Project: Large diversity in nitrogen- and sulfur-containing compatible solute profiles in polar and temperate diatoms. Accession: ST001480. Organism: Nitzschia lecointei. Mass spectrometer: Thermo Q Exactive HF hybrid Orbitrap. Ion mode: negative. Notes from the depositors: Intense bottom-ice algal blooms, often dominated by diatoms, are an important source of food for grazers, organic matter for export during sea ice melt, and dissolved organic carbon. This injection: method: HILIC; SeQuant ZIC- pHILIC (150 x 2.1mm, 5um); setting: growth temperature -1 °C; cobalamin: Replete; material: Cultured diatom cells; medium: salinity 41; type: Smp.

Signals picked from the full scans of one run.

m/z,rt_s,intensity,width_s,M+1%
60.974,359,1.3e5,10,-
117.018,359,1.0e5,8,-
114.935,360,6.7e5,76,-
120.056,360,2.8e5,7,-
133.051,360,2.8e5,7,-
121.051,360,2.7e5,7,-
111.019,360,1.8e5,32,-
163.062,360,1.5e5,14,-
157.051,360,1.4e5,8,-
122.035,360,1.4e5,7,-
60.869,361,4.9e5,48,-
101.060,361,1.6e5,99,-
220.767,361,8.8e4,5,-
283.637,361,7.5e4,16,-
61.017,362,6.2e5,12,-
324.987,362,1.8e5,11,-
118.040,362,1.4e5,8,-
107.024,362,1.3e5,11,-
110.035,363,1.6e5,7,-
61.027,364,2.8e5,25,-
65.013,364,2.2e5,7,-
114.019,364,1.9e5,6,-
61.007,364,1.7e5,17,-
95.024,364,1.4e5,11,-
111.055,364,1.2e5,11,-
196.028,365,3.5e5,30,-
121.028,365,1.6e5,73,-
322.989,365,1.3e5,11,-
147.067,365,1.3e5,10,-
137.940,365,1.2e5,57,-
99.019,365,1.2e5,6,-
61.036,366,2.2e5,28,-
129.038,367,2.4e5,31,-
178.847,368,1.2e5,26,-
227.467,371,1.3e5,20,-
91.021,373,1.1e5,30,-
214.081,375,2.1e5,41,-
61.002,376,5.8e5,6,-
227.201,376,1.9e5,33,-
218.896,376,1.2e5,18,-
348.878,376,1.1e5,9,-
132.056,377,4.0e5,4,-
145.051,377,4.0e5,6,-
60.974,377,1.3e5,21,-
457.868,378,2.8e5,11,-
332.883,378,2.4e5,35,-
305.680,379,5.3e5,76,-
473.862,379,1.9e5,46,-
475.860,379,1.4e5,23,-
471.864,379,1.4e5,17,-
87.008,379,1.3e5,6,-
84.008,380,1.3e5,10,-
223.894,380,1.2e5,38,-
82.029,381,7.3e5,5,-
121.051,381,7.3e5,7,-
81.045,381,6.6e5,5,-
134.035,381,6.5e5,6,-
110.035,381,6.5e5,4,-
95.024,381,6.3e5,8,-
123.055,381,6.1e5,4,-
118.040,381,5.9e5,8,-
150.066,381,5.7e5,5,-
107.024,381,4.5e5,5,-
99.019,381,3.6e5,10,-
111.019,381,1.9e5,8,-
346.880,381,8.5e4,6,-
455.870,382,1.7e5,34,-
180.826,384,4.0e5,49,-
207.899,384,2.1e5,22,-
325.184,385,1.1e5,12,-
330.885,386,2.0e5,40,-
71.013,387,1.5e5,8,-
219.898,387,1.2e5,20,-
222.765,388,3.1e5,15,-
171.067,388,2.2e5,8,-
135.030,389,3.3e5,20,-
107.043,389,2.1e5,10,-
182.824,390,6.7e5,50,-
221.896,390,2.5e5,30,-
459.866,390,1.7e5,31,-
61.010,390,1.3e5,17,-
184.822,391,5.0e5,45,-
131.035,391,2.4e5,7,-
203.903,391,1.9e5,44,-
157.051,391,1.7e5,7,-
163.062,391,1.6e5,7,-
109.040,392,7.4e5,5,-
307.678,392,1.3e5,12,-
136.051,392,1.2e5,11,-
205.901,393,4.5e5,39,-
179.844,393,1.8e5,65,-
262.739,393,1.6e5,20,-
392.820,393,1.4e5,18,-
254.882,393,1.3e5,18,-
301.683,394,7.1e5,76,-
60.869,394,6.0e5,28,-
61.115,395,6.8e5,42,-
304.681,395,1.1e5,8,-
158.844,396,4.5e5,38,-
75.008,396,3.5e5,25,-
264.737,396,1.5e5,25,-
121.028,396,1.2e5,14,-
162.840,397,3.6e5,40,-
61.027,397,2.7e5,19,-
96.008,397,1.1e5,8,-
141.001,398,1.5e5,31,-
252.884,398,1.1e5,13,-
138.066,398,9.3e4,7,-
214.081,399,2.4e5,26,-
105.045,399,2.4e5,12,-
227.464,399,2.2e5,51,-
311.169,399,1.7e5,23,-
471.865,400,1.6e5,19,-
99.019,400,1.5e5,8,-
64.000,400,1.3e5,30,-
73.028,400,1.0e5,5,-
178.848,401,1.1e5,7,-
143.107,404,2.4e5,73,-
82.040,405,5.9e5,13,-
111.055,405,2.2e5,16,-
227.460,405,1.6e5,5,-
146.045,405,1.4e5,25,-
114.019,405,1.3e5,10,-
71.013,405,1.3e5,14,-
61.006,406,1.7e5,7,-
252.884,406,1.1e5,10,-
61.027,407,2.8e5,22,-
60.979,407,2.5e5,11,-
61.017,407,6.8e5,8,-
325.185,407,1.4e5,11,-
254.882,408,1.3e5,13,-
392.820,409,9.9e4,7,-
84.008,410,1.8e5,23,-
87.044,410,1.4e5,9,-
193.071,410,9.6e4,7,-
65.013,411,3.9e5,18,-
82.029,411,2.7e5,5,-
105.045,411,2.1e5,8,-
148.051,411,2.0e5,13,-
95.024,411,1.8e5,22,-
136.051,411,1.7e5,10,-
130.040,411,1.7e5,12,-
131.035,411,1.7e5,13,-
150.066,411,1.4e5,27,-
138.066,411,1.3e5,7,-
118.040,411,1.1e5,8,-
112.998,412,1.4e5,24,-
168.049,412,7.6e4,8,-
169.849,413,2.3e5,29,-
256.910,413,1.6e5,15,-
65.997,413,1.5e5,7,-
100.985,413,1.0e5,13,-
121.029,415,1.1e5,14,-
60.957,417,2.7e5,15,-
299.686,417,2.5e5,24,-
258.908,417,1.9e5,13,-
390.822,417,9.1e4,13,-
61.036,419,3.6e5,24,-
167.851,419,2.0e5,37,-
181.842,419,1.7e5,27,-
165.019,419,1.4e5,19,-
61.005,421,2.9e5,20,-
227.462,421,2.5e5,7,-
214.081,421,2.4e5,21,-
60.979,421,2.1e5,31,-
60.947,421,4.3e5,26,-
213.074,421,2.9e5,9,-
92.049,421,1.6e5,43,-
61.010,422,1.5e5,22,-
87.044,423,2.1e5,32,-
60.973,423,1.7e5,8,-
60.869,424,7.2e5,36,-
84.008,424,1.8e5,7,-
155.500,424,1.5e5,18,-
154.505,424,1.4e5,19,-
60.967,425,6.6e5,6,-
68.013,425,2.1e5,9,-
101.060,425,1.6e5,32,-
61.017,426,6.1e5,5,-
176.983,426,4.1e5,18,-
154.965,426,1.6e5,12,-
439.054,426,1.6e5,28,-
141.001,426,1.0e5,24,-
60.957,427,3.0e5,33,-
304.681,427,1.6e5,23,-
224.763,427,1.5e5,18,-
392.820,427,1.4e5,9,-
115.039,428,1.6e5,24,-
65.013,429,3.1e5,9,-
148.051,429,2.0e5,26,-
155.037,429,1.7e5,24,-
91.029,430,5.7e5,5,-
145.051,430,3.6e5,20,-
171.067,430,2.8e5,9,-
130.040,430,2.7e5,16,-
105.045,430,2.6e5,11,-
313.007,430,2.3e5,25,-
171.138,430,1.7e5,37,-
96.976,431,2.4e5,22,-
312.015,431,1.9e5,26,-
